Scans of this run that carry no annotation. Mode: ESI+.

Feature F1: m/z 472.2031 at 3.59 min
ion 126.0012: 52
ion 140.0535: 77
ion 152.0540: 226
ion 153.0608: 154
ion 154.0687: 75
ion 156.0477: 106
ion 166.0686: 72
ion 167.0381: 48
ion 168.0488: 1000
ion 169.0539: 129
ion 170.0449: 78
ion 174.0371: 53
ion 178.0700: 50
ion 180.0470: 88
ion 184.0434: 75
ion 194.0623: 102
ion 195.0713: 48
ion 208.0792: 119
ion 220.0810: 61
ion 238.0893: 48
ion 276.1071: 50
ion 338.1537: 54
ion 390.2116: 62
ion 392.2247: 89
ion 440.2118: 50
ion 452.1920: 49
ion 470.2045: 149
ion 472.2033: 228

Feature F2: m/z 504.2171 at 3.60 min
ion 135.0805: 200
ion 140.0556: 109
ion 152.0532: 375
ion 153.0622: 121
ion 154.0685: 126
ion 164.0565: 94
ion 166.0679: 122
ion 168.0488: 1000
ion 169.0534: 365
ion 170.0426: 100
ion 178.0692: 277
ion 179.0768: 311
ion 182.0627: 88
ion 192.0821: 109
ion 208.0831: 112
ion 238.0927: 120
ion 242.0839: 164
ion 342.1913: 91
ion 356.0989: 95
ion 372.2003: 105
ion 374.2206: 117
ion 420.1685: 93
ion 470.2049: 719
ion 471.2105: 189
ion 472.1971: 110
ion 484.1790: 167
ion 502.1926: 265
ion 504.2106: 237

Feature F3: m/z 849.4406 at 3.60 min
ion 119.0860: 46
ion 152.0537: 203
ion 168.0482: 308
ion 169.0557: 147
ion 182.0659: 50
ion 190.0692: 68
ion 194.0633: 45
ion 208.0804: 50
ion 220.0792: 182
ion 238.0908: 208
ion 294.1180: 45
ion 340.1746: 41
ion 358.1833: 45
ion 390.2105: 113
ion 406.2038: 65
ion 408.2220: 181
ion 409.2251: 50
ion 424.2180: 1000
ion 425.2205: 259
ion 426.2197: 73
ion 428.1874: 69
ion 430.2042: 555
ion 431.2068: 66
ion 440.2120: 95
ion 444.1826: 143
ion 445.1875: 50
ion 446.1970: 118
ion 849.4380: 71

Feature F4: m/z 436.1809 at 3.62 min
ion 126.0003: 43
ion 138.0370: 30
ion 140.0531: 30
ion 152.0540: 302
ion 153.0249: 40
ion 153.0604: 68
ion 154.0684: 39
ion 156.0486: 31
ion 166.0329: 72
ion 166.0701: 34
ion 168.0490: 1000
ion 169.0546: 94
ion 178.0688: 38
ion 180.0484: 82
ion 180.0841: 40
ion 182.0645: 50
ion 184.0435: 211
ion 190.0701: 42
ion 194.0637: 52
ion 198.0597: 49
ion 206.0649: 37
ion 208.0806: 96
ion 220.0803: 218
ion 236.0750: 42
ion 238.0912: 201
ion 262.0901: 37
ion 292.1020: 45
ion 420.1841: 55

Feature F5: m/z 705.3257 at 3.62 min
ion 99.0148: 133
ion 140.0536: 326
ion 141.0604: 528
ion 142.0695: 212
ion 152.0521: 112
ion 153.0605: 113
ion 168.0475: 304
ion 169.0568: 158
ion 178.0690: 108
ion 179.0758: 269
ion 181.0871: 90
ion 206.1003: 207
ion 220.1167: 250
ion 221.1221: 208
ion 224.1123: 87
ion 238.0917: 92
ion 250.1278: 303
ion 251.1273: 101
ion 266.1215: 1000
ion 267.1255: 271
ion 268.1359: 238
ion 282.1181: 86
ion 356.1667: 94
ion 392.2267: 87
ion 404.1898: 104
ion 418.2448: 99
ion 702.3650: 152
ion 705.3283: 837

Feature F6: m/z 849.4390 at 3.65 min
ion 152.0530: 573
ion 153.0588: 148
ion 168.0490: 394
ion 169.0554: 190
ion 182.0641: 121
ion 190.0688: 138
ion 208.0793: 133
ion 220.0802: 699
ion 238.0910: 571
ion 239.0933: 156
ion 358.1856: 115
ion 390.2104: 386
ion 391.2139: 133
ion 408.2199: 543
ion 409.2258: 146
ion 424.2161: 1000
ion 425.2202: 343
ion 426.2223: 184
ion 428.1875: 245
ion 430.2040: 958
ion 431.2052: 196
ion 440.2108: 944
ion 441.2146: 219
ion 444.1823: 516
ion 445.1840: 128
ion 446.1972: 214
ion 847.4243: 124
ion 849.4362: 218

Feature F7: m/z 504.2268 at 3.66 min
ion 152.0526: 47
ion 154.0691: 35
ion 168.0485: 1000
ion 169.0523: 81
ion 196.0795: 53
ion 242.0849: 49
ion 360.1127: 180
ion 361.1127: 32
ion 502.1916: 40
ion 504.2275: 108

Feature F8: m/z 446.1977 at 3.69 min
ion 118.0658: 58
ion 152.0533: 148
ion 153.0583: 67
ion 154.0490: 214
ion 155.0546: 109
ion 156.0626: 60
ion 168.0486: 120
ion 169.0515: 63
ion 170.0468: 79
ion 171.0500: 95
ion 179.0703: 53
ion 185.0607: 54
ion 190.0311: 65
ion 190.0612: 63
ion 221.0842: 87
ion 221.1238: 51
ion 222.0754: 79
ion 223.0782: 153
ion 238.0917: 50
ion 239.0931: 53
ion 240.0884: 160
ion 241.0922: 207
ion 242.0939: 56
ion 278.0843: 76
ion 313.1109: 49
ion 443.2094: 110
ion 444.1828: 1000
ion 446.1953: 326

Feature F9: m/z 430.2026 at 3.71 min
ion 113.0427: 47
ion 117.9474: 43
ion 140.0524: 66
ion 152.0510: 143
ion 153.0586: 93
ion 154.0535: 42
ion 155.0531: 92
ion 168.0490: 114
ion 169.0546: 103
ion 178.0681: 62
ion 180.0479: 47
ion 180.0788: 52
ion 182.0643: 42
ion 194.0994: 49
ion 195.0595: 44
ion 220.0749: 78
ion 238.0930: 57
ion 302.1212: 46
ion 344.1654: 46
ion 349.1703: 44
ion 361.1881: 43
ion 366.2422: 47
ion 409.2217: 44
ion 410.1953: 49
ion 424.2151: 53
ion 427.2227: 54
ion 428.1872: 567
ion 430.2019: 1000

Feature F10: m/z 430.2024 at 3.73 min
ion 138.0349: 53
ion 140.0523: 53
ion 152.0531: 124
ion 153.0592: 115
ion 154.0467: 83
ion 154.0637: 50
ion 166.0364: 54
ion 168.0474: 134
ion 169.0539: 105
ion 178.0658: 79
ion 180.0484: 75
ion 182.0609: 81
ion 194.0673: 45
ion 204.0805: 46
ion 208.0760: 63
ion 220.0792: 112
ion 224.1125: 58
ion 238.0849: 48
ion 239.0957: 51
ion 261.1391: 46
ion 278.1227: 45
ion 328.1225: 47
ion 332.1609: 45
ion 364.1733: 69
ion 366.2375: 117
ion 427.3079: 52
ion 428.1878: 615
ion 430.2032: 1000

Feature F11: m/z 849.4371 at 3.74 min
ion 152.0520: 427
ion 153.0587: 162
ion 161.0960: 148
ion 168.0482: 349
ion 169.0530: 175
ion 190.0674: 186
ion 194.0633: 153
ion 208.0784: 145
ion 220.0792: 348
ion 238.0896: 506
ion 356.1682: 205
ion 390.2090: 265
ion 406.2043: 659
ion 407.2083: 332
ion 408.2177: 545
ion 424.2153: 312
ion 428.1860: 595
ion 429.1876: 185
ion 430.2019: 855
ion 431.2043: 195
ion 440.2101: 1000
ion 441.2131: 379
ion 442.1662: 344
ion 442.2095: 212
ion 444.1817: 878
ion 445.1848: 226
ion 446.1957: 243
ion 849.4355: 229

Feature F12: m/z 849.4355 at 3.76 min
ion 152.0528: 290
ion 168.0478: 262
ion 169.0558: 157
ion 182.0623: 111
ion 190.0690: 123
ion 208.0799: 101
ion 220.0790: 263
ion 238.0895: 362
ion 292.0989: 92
ion 344.2575: 101
ion 356.1676: 95
ion 388.1930: 174
ion 390.2099: 147
ion 406.2038: 270
ion 408.2191: 206
ion 408.2560: 384
ion 409.2191: 94
ion 424.2144: 144
ion 428.1857: 276
ion 430.2023: 204
ion 440.2104: 1000
ion 441.2128: 269
ion 442.1649: 242
ion 444.1817: 325
ion 445.1848: 106
ion 446.1980: 105
ion 462.1897: 96
ion 849.4352: 167

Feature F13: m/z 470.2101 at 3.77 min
ion 133.1028: 106
ion 138.0368: 109
ion 143.0882: 104
ion 152.0533: 376
ion 153.0608: 125
ion 154.0670: 119
ion 168.0473: 1000
ion 169.0540: 649
ion 170.0582: 105
ion 178.0708: 261
ion 180.0490: 92
ion 182.0647: 94
ion 190.0703: 89
ion 194.0624: 127
ion 198.0587: 88
ion 208.0791: 105
ion 220.0784: 154
ion 232.0796: 85
ion 236.0760: 113
ion 238.0877: 289
ion 239.0957: 111
ion 310.1115: 139
ion 338.1928: 101
ion 340.1745: 101
ion 392.2233: 86
ion 434.2178: 150
ion 468.2236: 198
ion 470.2079: 441

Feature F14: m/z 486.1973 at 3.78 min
ion 151.0457: 167
ion 152.0526: 957
ion 153.0591: 532
ion 154.0680: 233
ion 156.0479: 195
ion 166.0674: 151
ion 168.0470: 1000
ion 169.0524: 437
ion 178.0671: 158
ion 180.0477: 254
ion 180.0851: 200
ion 182.0625: 227
ion 194.0635: 244
ion 195.0709: 552
ion 208.0801: 344
ion 220.0780: 830
ion 221.0877: 183
ion 222.0943: 154
ion 238.0910: 247
ion 298.1086: 156
ion 300.0704: 161
ion 344.1147: 285
ion 355.1054: 204
ion 356.0994: 429
ion 375.2261: 165
ion 406.2064: 185
ion 468.1870: 197
ion 486.1975: 803

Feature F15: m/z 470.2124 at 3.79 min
ion 129.0689: 105
ion 151.0424: 128
ion 152.0522: 314
ion 153.0595: 225
ion 154.0651: 107
ion 164.0531: 113
ion 166.0325: 128
ion 166.0670: 140
ion 168.0475: 1000
ion 169.0550: 782
ion 178.0682: 215
ion 180.0859: 135
ion 184.0434: 201
ion 190.0676: 121
ion 194.0999: 115
ion 198.0592: 118
ion 204.0808: 118
ion 208.0779: 228
ion 216.0848: 147
ion 236.0726: 109
ion 238.0883: 276
ion 260.1079: 173
ion 310.1077: 146
ion 338.1874: 110
ion 340.1054: 203
ion 434.2165: 115
ion 436.2000: 137
ion 468.2192: 198

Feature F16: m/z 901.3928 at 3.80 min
ion 168.0460: 70
ion 190.0290: 277
ion 191.0361: 47
ion 191.1030: 56
ion 220.0390: 41
ion 237.1091: 68
ion 277.1408: 44
ion 278.0810: 46
ion 332.0914: 35
ion 440.2093: 45
ion 462.1920: 1000
ion 463.1941: 281
ion 464.1924: 59

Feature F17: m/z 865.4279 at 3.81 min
ion 152.0519: 344
ion 153.0581: 143
ion 153.0879: 109
ion 168.0470: 617
ion 169.0525: 163
ion 182.0627: 160
ion 208.0783: 172
ion 220.0786: 329
ion 221.0808: 129
ion 238.0893: 418
ion 292.1009: 111
ion 388.1940: 115
ion 406.2054: 185
ion 424.2128: 500
ion 425.2149: 121
ion 428.1853: 666
ion 429.1869: 169
ion 430.2010: 276
ion 440.2086: 991
ion 441.2094: 257
ion 442.1635: 665
ion 443.1682: 201
ion 444.1797: 1000
ion 445.1813: 244
ion 446.1919: 209
ion 456.2032: 330
ion 462.1889: 584
ion 865.4292: 171

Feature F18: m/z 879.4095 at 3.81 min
ion 152.0525: 99
ion 168.0472: 139
ion 169.0546: 81
ion 182.0634: 55
ion 190.0675: 65
ion 194.0636: 30
ion 220.0786: 194
ion 238.0895: 189
ion 440.2103: 1000
ion 441.2126: 181
ion 442.1648: 126
ion 442.2083: 50
ion 444.1782: 107
ion 462.1893: 42

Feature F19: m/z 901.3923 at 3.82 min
ion 168.0477: 102
ion 169.0504: 38
ion 190.0294: 279
ion 191.0365: 69
ion 191.1043: 69
ion 220.0402: 50
ion 220.0780: 45
ion 237.1096: 79
ion 238.0898: 31
ion 277.1410: 55
ion 440.2084: 84
ion 441.2132: 37
ion 444.1804: 76
ion 460.1773: 55
ion 462.1920: 1000
ion 463.1950: 285
ion 464.1937: 82
ion 478.1866: 30

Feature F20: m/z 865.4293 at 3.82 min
ion 152.0533: 341
ion 168.0475: 1000
ion 169.0531: 288
ion 182.0622: 125
ion 190.0302: 161
ion 208.0802: 113
ion 220.0792: 237
ion 238.0880: 312
ion 294.1119: 132
ion 390.2078: 114
ion 408.2197: 170
ion 424.2130: 317
ion 428.1864: 954
ion 429.1893: 201
ion 430.2004: 304
ion 440.2083: 544
ion 441.2118: 254
ion 442.1644: 448
ion 442.2043: 137
ion 444.1819: 788
ion 445.1821: 217
ion 446.1948: 176
ion 456.2052: 678
ion 457.2078: 205
ion 462.1913: 401
ion 463.1940: 116
ion 863.4092: 125
ion 865.4305: 333

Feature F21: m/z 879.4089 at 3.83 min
ion 152.0529: 183
ion 153.0589: 43
ion 154.0698: 40
ion 168.0478: 204
ion 169.0547: 91
ion 182.0624: 35
ion 190.0682: 60
ion 194.0626: 52
ion 198.0589: 39
ion 208.0787: 47
ion 220.0790: 215
ion 221.0817: 48
ion 238.0891: 201
ion 239.0924: 42
ion 292.1008: 35
ion 310.1096: 36
ion 422.1978: 62
ion 424.2134: 50
ion 428.1838: 37
ion 440.2103: 1000
ion 441.2128: 219
ion 442.1647: 184
ion 442.2089: 59
ion 443.1682: 45
ion 444.1797: 185
ion 456.2048: 94
ion 457.2057: 35
ion 462.1898: 80

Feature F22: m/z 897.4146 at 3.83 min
ion 152.0526: 239
ion 153.0590: 59
ion 168.0480: 931
ion 169.0537: 173
ion 181.0571: 58
ion 182.0622: 83
ion 190.0303: 153
ion 190.0696: 125
ion 191.1036: 59
ion 194.0635: 97
ion 208.0784: 82
ion 220.0786: 244
ion 236.0741: 59
ion 238.0895: 347
ion 440.2104: 1000
ion 441.2143: 268
ion 442.1664: 71
ion 442.2101: 104
ion 444.1803: 216
ion 456.2050: 935
ion 457.2076: 199
ion 458.2076: 125
ion 460.1768: 93
ion 460.2119: 67
ion 462.1911: 527
ion 463.1928: 69
ion 478.1843: 81
ion 895.4075: 60

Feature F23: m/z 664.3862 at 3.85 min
ion 97.0093: 128
ion 140.0514: 132
ion 152.0520: 126
ion 153.0600: 285
ion 154.0642: 132
ion 163.1111: 118
ion 166.0684: 1000
ion 167.0733: 186
ion 168.0478: 474
ion 180.0840: 128
ion 181.0906: 156
ion 194.1000: 321
ion 195.1061: 198
ion 208.0785: 174
ion 209.0827: 120
ion 224.1110: 687
ion 238.0904: 227
ion 240.1017: 118
ion 241.1051: 123
ion 250.1244: 170
ion 278.1178: 132
ion 280.1377: 369
ion 282.1331: 135
ion 296.1337: 123
ion 390.2128: 145
ion 392.2225: 325
ion 408.2157: 130
ion 664.3835: 544

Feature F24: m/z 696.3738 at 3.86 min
ion 126.0034: 94
ion 152.0529: 325
ion 153.0616: 217
ion 156.0473: 104
ion 166.0308: 120
ion 166.0685: 109
ion 168.0475: 1000
ion 169.0550: 254
ion 194.0629: 156
ion 208.0792: 237
ion 220.0768: 124
ion 222.0958: 91
ion 226.0877: 160
ion 236.0746: 157
ion 238.0887: 365
ion 310.1123: 114
ion 390.2084: 119
ion 406.2047: 98
ion 408.2166: 146
ion 422.2043: 171
ion 424.2147: 159
ion 440.2112: 194
ion 442.2230: 97
ion 445.1864: 93
ion 660.3546: 108
ion 676.3506: 131
ion 678.3657: 107
ion 694.3577: 157

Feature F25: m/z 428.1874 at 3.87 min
ion 152.0530: 191
ion 153.0598: 423
ion 154.0609: 198
ion 155.0555: 198
ion 166.0678: 199
ion 168.0476: 271
ion 169.0522: 154
ion 170.0476: 126
ion 171.0483: 99
ion 179.0732: 128
ion 182.0795: 107
ion 190.0697: 102
ion 192.0845: 124
ion 193.0878: 128
ion 194.0768: 167
ion 221.0822: 225
ion 236.0914: 113
ion 249.1145: 121
ion 296.1128: 105
ion 331.1949: 109
ion 390.2075: 109
ion 391.2132: 419
ion 392.2092: 1000
ion 393.2129: 213
ion 408.2118: 126
ion 425.2168: 312
ion 426.2183: 518
ion 428.1870: 767

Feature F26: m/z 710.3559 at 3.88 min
ion 105.0705: 76
ion 129.0723: 76
ion 140.0522: 136
ion 141.0956: 83
ion 152.0518: 279
ion 153.0599: 147
ion 166.0694: 102
ion 168.0475: 1000
ion 169.0539: 343
ion 171.1130: 135
ion 180.0471: 126
ion 194.0656: 107
ion 196.0800: 82
ion 208.0800: 189
ion 220.0793: 137
ion 221.1194: 80
ion 234.0905: 79
ion 238.0879: 154
ion 264.1051: 128
ion 354.1555: 89
ion 404.1914: 97
ion 422.2016: 88
ion 424.2176: 102
ion 440.2107: 157
ion 456.2036: 147
ion 691.3546: 106
ion 692.3358: 178
ion 710.3567: 323

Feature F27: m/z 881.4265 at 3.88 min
ion 127.0741: 43
ion 152.0532: 156
ion 168.0479: 312
ion 169.0557: 196
ion 182.0636: 61
ion 190.0300: 135
ion 190.0680: 50
ion 220.0793: 146
ion 238.0913: 153
ion 292.1031: 46
ion 422.1994: 74
ion 424.2144: 46
ion 428.1870: 262
ion 430.2032: 76
ion 440.2112: 1000
ion 441.2141: 360
ion 442.1652: 303
ion 442.2110: 114
ion 443.1679: 54
ion 444.1821: 810
ion 445.1855: 140
ion 446.1942: 101
ion 456.2050: 91
ion 462.1929: 263
ion 463.1948: 97
ion 478.1906: 49
ion 879.4111: 51
ion 881.4252: 64

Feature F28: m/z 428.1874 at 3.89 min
ion 138.0372: 94
ion 140.0535: 88
ion 152.0519: 178
ion 153.0601: 279
ion 154.0486: 127
ion 155.0564: 162
ion 166.0700: 84
ion 168.0481: 195
ion 169.0519: 257
ion 170.0449: 125
ion 171.0507: 103
ion 178.0679: 77
ion 192.0802: 80
ion 194.0670: 141
ion 195.0677: 72
ion 208.0789: 182
ion 209.0867: 96
ion 220.0791: 103
ion 277.1072: 72
ion 296.1256: 76
ion 358.1789: 106
ion 390.2050: 77
ion 391.2122: 148
ion 392.2130: 353
ion 392.2627: 71
ion 425.2169: 130
ion 426.2179: 261
ion 428.1863: 1000

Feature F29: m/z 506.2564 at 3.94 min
ion 111.0439: 92
ion 124.0267: 86
ion 152.0532: 228
ion 153.0254: 98
ion 153.0587: 93
ion 154.0686: 110
ion 161.0963: 156
ion 166.0692: 98
ion 168.0476: 1000
ion 170.0433: 112
ion 193.1202: 102
ion 194.0622: 141
ion 208.0792: 115
ion 232.0785: 365
ion 314.1002: 96
ion 338.1585: 100
ion 356.1691: 204
ion 360.1099: 156
ion 374.1793: 148
ion 388.1948: 660
ion 389.1960: 226
ion 391.2194: 91
ion 406.2056: 387
ion 407.2090: 126
ion 488.2480: 191
ion 489.2517: 115
ion 504.2252: 102
ion 506.2556: 266

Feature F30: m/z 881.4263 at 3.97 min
ion 152.0534: 109
ion 168.0478: 441
ion 169.0529: 162
ion 190.0308: 158
ion 208.0770: 86
ion 219.0978: 79
ion 220.0776: 139
ion 238.0894: 135
ion 390.2068: 82
ion 406.2044: 78
ion 408.2231: 71
ion 422.1987: 70
ion 424.2144: 201
ion 428.1871: 500
ion 429.1903: 95
ion 430.2028: 144
ion 440.2092: 448
ion 441.2119: 85
ion 442.1653: 176
ion 442.2132: 73
ion 444.1824: 1000
ion 445.1843: 239
ion 446.1940: 105
ion 456.2068: 146
ion 458.2048: 76
ion 462.1916: 218
ion 478.1868: 99
ion 881.4263: 185

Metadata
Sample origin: Cyanobacteria
Mass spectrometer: maXis
Study: Cyanobacteria Plate 32 33 34
Keywords: cyanobacterial extracts
Accession: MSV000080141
